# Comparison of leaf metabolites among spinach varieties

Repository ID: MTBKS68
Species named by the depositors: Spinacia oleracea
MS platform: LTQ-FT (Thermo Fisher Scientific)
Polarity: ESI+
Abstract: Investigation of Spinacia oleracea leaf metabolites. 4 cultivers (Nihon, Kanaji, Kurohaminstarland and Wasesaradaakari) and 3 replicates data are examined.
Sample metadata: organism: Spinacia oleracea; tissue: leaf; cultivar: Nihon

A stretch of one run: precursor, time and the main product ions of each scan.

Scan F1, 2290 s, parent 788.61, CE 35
395.37 0.970
396.21 0.497
504.43 1.000
505.16 0.655
523.11 0.559
553.74 0.802
608.67 0.643
626.20 0.555
652.53 0.951
660.26 0.360
674.05 0.375
737.47 0.355
742.52 0.395
770.01 0.665

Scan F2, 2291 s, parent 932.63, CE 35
359.31 0.287
491.34 1.000
531.36 0.786
533.38 0.505
655.22 0.587

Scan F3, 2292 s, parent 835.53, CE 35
548.23 0.276
571.76 0.128
669.76 0.094
681.97 0.094
696.62 0.438
738.39 0.121
753.04 1.000
772.53 0.107
786.96 0.103
794.16 0.414
802.87 0.847
803.60 0.167
821.92 0.134
825.88 0.185

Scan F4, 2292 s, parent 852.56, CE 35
312.42 0.475
369.26 1.000
437.07 0.426
525.04 0.760
552.52 0.746
553.68 0.616
564.32 0.547
580.62 0.533
652.53 0.362
707.11 0.792
774.64 0.279
779.05 0.569
789.11 0.964
834.60 0.470

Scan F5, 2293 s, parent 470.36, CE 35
261.23 0.097
301.23 0.285
302.23 0.565
303.27 0.390
304.94 0.200
313.46 0.305
330.66 0.660
331.32 0.366
339.83 0.222
341.52 1.000
342.70 0.141
388.72 0.393
442.32 0.100
452.35 0.142

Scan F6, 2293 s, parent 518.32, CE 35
184.24 0.375
500.36 1.000

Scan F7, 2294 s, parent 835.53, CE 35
447.19 0.242
548.20 0.646
553.90 0.491
696.16 1.000
696.99 0.362
744.66 0.241
752.78 0.588
753.46 0.315
784.93 0.181
793.33 0.213
794.46 0.744
802.91 0.358
803.69 0.333
817.48 0.472

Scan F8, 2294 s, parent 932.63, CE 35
554.22 1.000
589.15 0.226
622.31 0.113
680.88 0.232
734.50 0.661
770.36 0.366
818.89 0.286
889.42 0.406
912.43 0.175

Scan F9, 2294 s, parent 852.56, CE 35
339.34 0.254
504.28 0.428
540.92 1.000
559.20 0.228
565.43 0.234
608.63 0.219
672.38 0.311
690.08 0.174
723.18 0.815
724.67 0.317
774.19 0.436
833.87 0.554
834.51 0.198
836.06 0.257

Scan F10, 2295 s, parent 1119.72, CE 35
390.72 0.492
438.43 0.167
811.46 0.280
821.46 0.183
1013.89 1.000
1030.80 0.535
1077.79 0.878

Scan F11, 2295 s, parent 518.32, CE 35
184.21 0.360
500.25 1.000

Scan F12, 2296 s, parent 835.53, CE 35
548.41 0.172
645.24 0.099
680.24 0.096
682.28 0.094
688.43 0.103
697.18 0.228
752.74 0.494
753.54 0.164
794.31 0.417
803.04 1.000
804.21 0.084
817.02 0.090
817.63 0.271
826.08 0.174

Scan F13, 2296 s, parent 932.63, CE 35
520.88 0.443
614.87 0.428
655.49 0.659
666.46 0.706
681.29 1.000

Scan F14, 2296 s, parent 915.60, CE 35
360.38 0.325
610.13 0.439
656.39 1.000
672.83 0.279
735.42 0.332
753.59 0.690
843.70 0.523
848.44 0.165
869.38 0.375
872.81 0.365

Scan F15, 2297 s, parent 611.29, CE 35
195.09 0.163
196.08 0.103
236.21 0.101
367.24 0.103
369.23 0.101
397.22 0.365
398.25 0.789
399.24 0.912
437.15 0.122
438.18 0.133
448.18 0.182
449.26 0.805
450.23 1.000
579.22 0.449

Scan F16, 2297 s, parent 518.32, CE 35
184.20 0.321
500.28 1.000

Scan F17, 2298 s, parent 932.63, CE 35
504.58 0.363
651.22 0.270
652.91 0.725
723.10 0.190
752.37 0.457
770.80 0.364
773.27 0.357
897.15 1.000
914.47 0.141

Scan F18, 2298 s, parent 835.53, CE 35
548.74 0.205
682.32 0.172
683.35 0.279
696.28 0.540
697.09 0.137
738.99 0.313
752.12 0.270
753.07 0.757
794.26 0.560
794.99 0.218
802.74 1.000
803.59 0.282
812.00 0.162
817.42 0.486

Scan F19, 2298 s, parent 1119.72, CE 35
531.45 0.420
777.56 1.000
796.65 0.659
845.21 0.711
958.46 0.820
1027.52 0.475

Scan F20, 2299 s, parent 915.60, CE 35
269.26 0.837
342.85 0.260
364.24 0.359
498.24 0.526
560.37 0.652
631.66 0.188
673.17 0.416
689.19 0.140
735.30 1.000
752.41 0.633
753.67 0.508

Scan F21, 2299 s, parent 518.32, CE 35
184.21 0.401
500.38 1.000

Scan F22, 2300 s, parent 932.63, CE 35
335.37 0.138
493.65 0.217
586.15 0.118
620.86 0.468
653.81 0.633
655.51 0.078
681.49 0.151
769.46 0.334
770.24 0.430
793.88 1.000
875.46 0.080

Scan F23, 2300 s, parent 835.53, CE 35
479.42 0.094
548.11 0.320
548.73 0.101
682.63 0.137
696.31 0.147
752.81 1.000
753.52 0.365
793.72 0.171
794.47 0.347
795.50 0.135
802.87 0.327
803.58 0.152
817.68 0.146
818.44 0.088

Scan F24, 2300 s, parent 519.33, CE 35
184.13 0.546
185.25 0.086
500.30 0.622
501.35 1.000

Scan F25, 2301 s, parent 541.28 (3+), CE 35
456.10 0.021
481.91 0.022
491.28 0.127
497.87 0.039
509.67 0.090
525.76 0.047
626.26 0.022
679.80 0.037
736.53 1.000
737.40 0.044

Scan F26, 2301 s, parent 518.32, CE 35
184.14 0.298
500.33 1.000

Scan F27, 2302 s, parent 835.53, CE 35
391.41 0.102
438.08 0.140
548.23 0.157
680.08 0.089
696.23 0.493
744.36 0.275
752.55 0.788
794.14 1.000
795.20 0.253
802.90 0.564
804.08 0.332
807.98 0.124
809.49 0.087
826.20 0.199

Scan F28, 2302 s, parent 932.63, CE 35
486.54 0.620
511.40 0.729
896.41 0.414
897.06 1.000
915.42 0.616

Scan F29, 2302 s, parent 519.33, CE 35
184.25 0.359
185.11 0.080
500.33 0.188
501.32 1.000

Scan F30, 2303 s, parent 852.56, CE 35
368.65 0.463
369.66 0.162
415.65 0.177
500.23 0.257
548.13 1.000
554.38 0.242
596.11 0.170
609.98 0.211
653.58 0.302
666.55 0.170
705.86 0.182
740.38 0.363
755.92 0.167
767.30 0.295

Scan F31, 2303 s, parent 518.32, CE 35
184.23 0.325
500.26 1.000

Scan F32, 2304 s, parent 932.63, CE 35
337.56 1.000
380.32 0.314
505.51 0.501
515.36 0.813
604.16 0.395
607.45 0.129
609.95 0.110
649.79 0.308
653.61 0.176
676.15 0.189
715.42 0.435
880.88 0.367
904.82 0.848
914.95 0.423

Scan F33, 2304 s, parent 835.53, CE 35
461.34 0.077
642.44 0.061
682.39 0.074
695.98 0.622
697.05 0.060
738.82 0.053
752.82 0.594
753.87 0.094
794.41 0.468
795.33 0.252
802.88 1.000
809.52 0.094
818.12 0.306
826.02 0.064

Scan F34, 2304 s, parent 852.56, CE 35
284.21 0.223
308.12 0.157
371.10 0.613
476.05 0.861
502.15 0.173
548.07 1.000
608.43 0.636
652.41 0.135
690.39 0.441
770.99 0.494
788.59 0.237
812.21 0.463
817.98 0.228
820.77 0.289

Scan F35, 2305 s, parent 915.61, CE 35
265.07 0.107
361.32 0.339
390.46 0.325
561.29 0.073
634.64 0.083
699.40 0.409
703.38 0.672
735.53 0.135
749.37 0.636
811.09 0.494
848.86 1.000

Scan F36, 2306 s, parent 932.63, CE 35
653.33 0.246
654.73 0.496
683.49 0.953
771.72 0.520
774.24 0.214
876.82 0.182
878.37 0.230
914.27 0.729
915.45 1.000

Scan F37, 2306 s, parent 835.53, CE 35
548.14 0.231
680.38 0.074
682.39 0.164
696.23 0.213
697.12 0.086
738.92 0.197
745.99 0.091
747.21 0.095
753.14 0.518
772.19 0.218
794.23 0.483
802.90 1.000
803.61 0.351
817.36 0.345

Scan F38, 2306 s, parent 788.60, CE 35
454.93 0.237
479.37 0.427
506.41 0.353
522.50 0.339
603.32 0.757
605.66 0.254
608.18 0.384
621.29 0.572
634.70 0.279
648.61 0.550
655.23 0.446
728.27 0.292
736.55 1.000
737.65 0.509

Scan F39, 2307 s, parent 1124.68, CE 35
864.55 0.020
995.65 0.063
1038.56 0.026
1066.50 1.000
1096.59 0.039
1106.58 0.236

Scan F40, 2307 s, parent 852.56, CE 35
261.00 0.212
308.38 0.242
342.24 0.170
399.08 0.546
531.30 0.679
547.93 0.748
574.38 0.425
672.34 0.470
748.58 0.260
765.46 0.306
779.00 0.600
801.18 1.000
811.32 0.242
834.39 0.515

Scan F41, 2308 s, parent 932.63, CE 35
610.20 0.254
654.49 0.603
829.32 0.231
858.96 1.000

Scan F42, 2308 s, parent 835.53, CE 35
472.10 0.088
478.21 0.084
519.19 0.085
548.31 0.353
603.27 0.161
680.35 0.078
696.62 0.657
731.10 0.093
752.88 0.968
794.44 0.578
803.03 1.000
803.88 0.224
817.25 0.107
819.68 0.114

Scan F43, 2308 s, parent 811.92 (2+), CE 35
666.69 0.157
680.17 0.284
680.93 0.472
723.48 0.137
728.55 0.062
736.75 0.547
737.48 1.000
788.79 0.195
789.48 0.067
794.13 0.141
1066.45 0.078
1165.56 0.123
1166.52 0.147
1223.53 0.070

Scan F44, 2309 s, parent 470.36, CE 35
246.21 0.175
259.19 0.198
301.40 0.736
302.23 0.603
303.25 0.631
305.11 0.320
313.22 0.273
330.85 0.719
335.20 0.239
341.98 1.000
350.55 0.205
364.84 0.192
389.18 0.362
452.30 0.336

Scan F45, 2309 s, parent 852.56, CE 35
330.84 0.148
394.42 0.170
476.91 0.201
492.32 0.273
548.02 1.000
562.48 0.311
618.25 0.578
648.35 0.182
742.19 0.358
752.18 0.230
773.76 0.267
778.30 0.621
822.59 0.220
829.89 0.150

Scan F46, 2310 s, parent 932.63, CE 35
312.62 0.549
492.54 0.649
528.36 0.326
653.25 0.307
655.69 0.642
692.96 0.414
734.47 0.619
770.07 1.000
830.48 0.375
840.89 0.267
845.35 0.334
846.52 0.451
861.52 0.354
874.57 0.227

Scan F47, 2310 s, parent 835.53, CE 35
548.30 0.774
682.30 0.205
696.35 0.868
697.26 0.153
738.83 0.199
743.58 0.296
752.69 0.896
753.30 0.370
761.17 0.164
794.73 0.885
803.05 1.000
817.10 0.201
817.92 0.250
825.68 0.216

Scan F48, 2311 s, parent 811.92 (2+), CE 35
666.15 0.071
667.00 0.086
680.13 0.203
680.95 0.386
723.60 0.114
728.51 0.125
736.52 0.311
737.45 1.000
788.79 0.168
789.39 0.089
794.05 0.107
1165.58 0.109
1166.47 0.159
1223.55 0.069

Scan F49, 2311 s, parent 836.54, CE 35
313.25 0.637
479.02 0.435
539.39 0.693
548.45 0.524
549.28 0.315
566.31 0.387
575.45 0.459
584.21 0.338
697.24 1.000
753.83 0.323
758.42 0.515
792.39 0.305
795.38 0.725
805.46 0.412

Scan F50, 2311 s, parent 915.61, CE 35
337.48 0.178
470.21 0.176
504.74 0.395
519.25 0.400
596.36 0.270
618.13 0.254
659.50 0.207
673.06 0.381
717.09 0.276
719.21 0.301
726.98 0.250
753.41 0.217
848.29 1.000
897.29 0.311

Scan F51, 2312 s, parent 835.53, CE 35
548.94 0.349
682.30 0.156
696.07 0.745
697.29 0.368
738.96 0.267
752.99 1.000
761.79 0.270
792.68 0.165
794.53 0.412
802.87 0.776
803.62 0.683
817.34 0.208
825.37 0.168
826.26 0.144

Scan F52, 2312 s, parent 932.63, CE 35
354.28 0.346
380.49 0.452
578.51 0.670
604.18 0.726
652.05 0.202
681.38 0.136
843.94 0.584
851.51 1.000
860.80 0.446
870.17 0.345
873.22 0.573
886.19 0.413

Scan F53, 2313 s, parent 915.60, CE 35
335.38 0.080
419.28 0.208
595.45 0.208
673.31 0.131
735.37 1.000
765.36 0.514
803.35 0.302

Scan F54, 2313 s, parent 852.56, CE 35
368.38 0.233
417.10 0.188
421.84 0.814
596.17 0.714
603.12 0.295
608.37 0.242
690.48 0.574
705.34 0.412
793.35 0.348
803.28 0.572
820.55 0.597
834.17 1.000
835.01 0.651

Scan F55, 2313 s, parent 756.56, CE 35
292.24 0.199
377.91 0.308
414.21 0.191
474.07 0.378
494.29 0.357
502.16 0.577
553.23 0.332
593.91 0.206
601.73 0.260
609.73 0.715
615.46 1.000
635.53 0.254
710.09 0.471
737.94 0.200

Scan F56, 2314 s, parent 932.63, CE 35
513.54 0.587
603.47 0.757
653.23 0.463
654.38 0.224
851.39 1.000
886.17 0.187
896.65 0.473

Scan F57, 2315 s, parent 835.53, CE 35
548.59 0.179
682.70 0.167
696.68 0.599
722.79 0.111
743.88 0.108
752.89 0.585
781.25 0.098
785.29 0.151
794.09 0.503
802.76 1.000
803.57 0.295
807.91 0.112
808.68 0.171
818.16 0.227

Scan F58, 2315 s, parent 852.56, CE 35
422.03 0.550
475.76 0.710
477.43 0.450
556.02 0.587
612.95 0.760
619.72 1.000
671.54 0.333
690.72 0.351
747.31 0.478
749.27 0.305
751.59 0.374
809.44 0.464
810.37 0.850
836.91 0.439

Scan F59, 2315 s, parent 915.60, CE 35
389.10 0.136
390.02 0.071
421.21 0.071
472.20 0.038
540.05 0.141
561.36 0.051
597.40 0.292
614.39 0.168
673.06 0.130
735.39 0.276
752.41 0.188
753.53 0.128
854.44 0.100
897.44 1.000

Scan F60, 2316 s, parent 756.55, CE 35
476.45 0.846
477.18 0.285
494.26 0.737
502.48 0.681
524.89 0.461
585.16 0.646
594.15 0.329
601.35 0.765
612.24 0.630
644.76 0.347
656.64 0.676
681.84 0.597
710.11 1.000
720.40 0.326

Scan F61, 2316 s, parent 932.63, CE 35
307.28 0.389
393.30 0.373
478.32 0.314
583.17 0.122
650.34 0.358
682.30 0.624
718.25 0.667
752.29 0.241
770.33 1.000
790.35 0.670
797.04 0.300
886.32 0.724
898.33 0.181

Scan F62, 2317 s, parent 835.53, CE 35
548.14 0.378
554.45 0.075
682.15 0.109
696.14 0.488
696.97 0.158
753.34 0.207
759.65 0.083
794.38 0.276
795.32 0.106
802.80 1.000
803.45 0.262
812.15 0.069
817.39 0.081
818.14 0.209

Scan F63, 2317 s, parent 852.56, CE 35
388.33 0.317
421.49 0.260
510.04 0.180
517.18 0.393
546.81 0.634
574.81 1.000
690.37 0.235
730.38 0.192
770.91 0.251
787.88 0.241
795.67 0.661
806.18 0.226
809.02 0.410
834.35 0.521

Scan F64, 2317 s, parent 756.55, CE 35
335.23 0.477
476.39 1.000
477.44 0.873
501.38 0.360
502.38 0.331
530.36 0.802
594.41 0.570
601.66 0.556
635.40 0.446
641.41 0.528
701.94 0.342
716.20 0.398
738.49 0.587
739.39 0.660

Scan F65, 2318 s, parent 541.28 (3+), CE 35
491.32 0.110
497.95 0.059
509.66 0.075
525.59 0.046
626.29 0.025
679.76 0.030
680.41 0.025
736.48 1.000

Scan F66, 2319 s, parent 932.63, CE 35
335.08 0.691
357.32 0.264
519.56 0.156
545.48 0.366
649.74 0.723
681.44 0.477
692.50 0.849
700.10 0.264
724.03 1.000
770.47 0.668
783.14 0.305
801.52 0.163
896.52 0.214
915.82 0.125

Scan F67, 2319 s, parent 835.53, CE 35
548.30 0.260
579.25 0.176
682.37 0.312
715.50 0.207
738.50 0.399
752.98 1.000
794.08 0.654
794.96 0.204
802.77 0.755
803.38 0.587
817.25 0.508
818.02 0.445
821.87 0.220
826.48 0.241

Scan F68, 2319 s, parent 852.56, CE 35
416.44 0.094
512.06 0.092
516.39 0.094
547.97 1.000
565.69 0.320
605.21 0.130
629.01 0.235
712.47 0.323
729.48 0.133
744.17 0.161
756.47 0.091
777.95 0.529
778.79 0.207
835.16 0.089

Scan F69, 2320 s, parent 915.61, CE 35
307.40 0.199
335.09 0.194
363.63 0.232
453.36 0.469
612.68 0.149
621.33 0.260
673.77 0.069
700.20 0.097
721.13 0.125
813.18 0.159
852.01 0.347
861.39 0.170
865.44 0.097
897.63 1.000

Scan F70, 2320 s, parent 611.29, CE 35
195.20 0.093
196.24 0.081
366.17 0.100
367.14 0.084
369.15 0.121
397.14 0.297
398.20 0.728
399.25 0.690
437.15 0.090
438.12 0.111
448.21 0.222
449.22 0.677
450.15 1.000
579.24 0.468

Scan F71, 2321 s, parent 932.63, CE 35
654.25 0.269
756.27 0.088
770.10 0.397
776.87 0.594
842.13 0.613
869.54 1.000
875.93 0.054
896.29 0.251
904.53 0.258

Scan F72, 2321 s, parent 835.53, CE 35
682.18 0.265
683.05 0.145
696.37 0.695
729.30 0.125
738.99 0.407
752.61 0.535
753.26 0.241
794.28 0.645
802.99 1.000
804.03 0.146
810.46 0.124
817.54 0.249
818.48 0.144
822.09 0.130

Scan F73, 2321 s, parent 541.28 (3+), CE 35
491.28 0.111
497.80 0.031
509.74 0.078
525.72 0.039
680.06 0.061
736.52 1.000

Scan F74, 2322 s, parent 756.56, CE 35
313.37 0.173
374.85 0.337
474.54 0.428
476.26 0.181
478.31 0.260
502.28 0.335
520.20 0.476
601.67 1.000
663.56 0.339
687.25 0.221
697.92 0.274
710.59 0.190
720.28 0.195
738.55 0.640

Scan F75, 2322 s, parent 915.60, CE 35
370.33 0.239
521.22 0.316
522.14 0.214
588.41 0.205
673.44 0.147
687.19 0.377
734.55 0.136
735.49 1.000
753.65 0.234
871.78 0.151

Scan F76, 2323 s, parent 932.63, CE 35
508.90 0.736
573.73 0.141
650.89 0.428
666.24 0.318
808.40 0.142
842.47 0.212
909.65 1.000
914.25 0.563

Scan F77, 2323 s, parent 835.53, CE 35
548.57 0.162
602.55 0.113
626.41 0.085
682.22 0.117
696.21 0.518
697.17 0.270
708.17 0.112
749.72 0.112
753.06 1.000
794.19 0.384
794.85 0.104
802.78 0.584
803.45 0.393
817.40 0.385

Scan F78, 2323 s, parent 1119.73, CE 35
624.07 0.696
932.35 1.000
1058.39 0.390

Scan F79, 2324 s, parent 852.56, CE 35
283.32 0.502
285.27 0.305
577.01 0.437
596.22 0.591
640.34 0.592
652.42 0.116
753.50 0.247
815.49 1.000

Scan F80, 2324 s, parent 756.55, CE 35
242.89 0.375
386.47 0.575
475.28 0.323
476.45 0.386
493.91 0.376
517.93 0.191
520.22 0.376
548.54 0.318
558.09 0.260
580.03 0.528
601.28 1.000
707.27 0.471
710.48 0.311
738.30 0.670

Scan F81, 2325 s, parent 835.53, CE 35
534.52 0.147
548.23 0.156
682.30 0.372
695.88 0.316
696.54 0.210
738.69 0.132
753.11 0.339
761.29 0.143
785.74 0.180
794.22 0.398
795.06 0.152
802.89 1.000
803.50 0.140
818.27 0.120

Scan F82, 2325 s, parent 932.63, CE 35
342.09 0.125
491.28 0.600
591.98 0.133
654.17 1.000
676.11 0.398
681.30 0.152
804.27 0.585
806.12 0.413
862.45 0.590

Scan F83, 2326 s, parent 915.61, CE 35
413.16 0.173
433.27 0.122
533.13 0.253
752.77 0.751
801.17 0.112
830.09 0.308
843.81 1.000
848.99 0.573
869.41 0.452
897.45 0.574

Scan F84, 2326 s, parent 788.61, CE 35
332.25 0.592
499.63 0.584
504.48 0.290
505.40 0.396
523.15 0.359
576.21 0.253
596.35 0.295
603.25 0.569
608.44 0.665
622.99 0.280
626.33 0.494
680.79 0.289
713.77 0.347
770.43 1.000

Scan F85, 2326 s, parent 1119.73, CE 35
619.12 0.088
681.32 1.000
750.59 0.330
777.31 0.064
796.24 0.067
962.53 0.224
1081.31 0.079

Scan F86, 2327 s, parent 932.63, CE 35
429.20 0.833
681.42 1.000
683.24 0.792
760.45 0.446

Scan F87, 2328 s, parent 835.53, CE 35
472.37 0.098
548.50 0.196
553.56 0.125
682.22 0.176
687.39 0.093
696.36 0.349
696.98 0.090
743.87 0.179
752.99 0.494
794.09 0.652
794.93 0.335
803.08 1.000
817.13 0.293
817.91 0.235

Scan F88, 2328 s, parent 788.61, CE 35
507.71 0.326
521.77 0.556
523.29 0.451
573.45 0.375
603.49 0.835
608.47 0.640
616.89 0.322
621.29 0.799
626.27 0.442
664.89 0.464
727.87 0.496
737.32 1.000
752.39 0.602
770.07 0.415

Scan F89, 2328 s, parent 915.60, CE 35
318.33 0.078
426.41 0.125
455.41 0.092
567.02 0.246
619.20 0.320
673.00 0.121
703.38 0.188
735.18 0.331
752.14 0.127
758.97 0.120
787.85 0.070
848.88 0.630
897.49 1.000

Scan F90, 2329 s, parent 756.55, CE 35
474.50 0.695
476.15 0.592
478.30 0.222
511.39 0.737
520.46 0.687
553.64 0.667
567.30 0.249
573.29 0.312
601.30 1.000
609.37 0.147
614.67 0.232
632.32 0.976
644.35 0.160
713.44 0.139

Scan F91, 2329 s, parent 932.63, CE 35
336.41 1.000
352.92 0.236
366.16 0.217
406.11 0.245
475.58 0.409
653.40 0.114
654.41 0.277
655.23 0.302
681.35 0.292
726.30 0.283
886.59 0.498
896.64 0.406
900.29 0.135
914.47 0.237
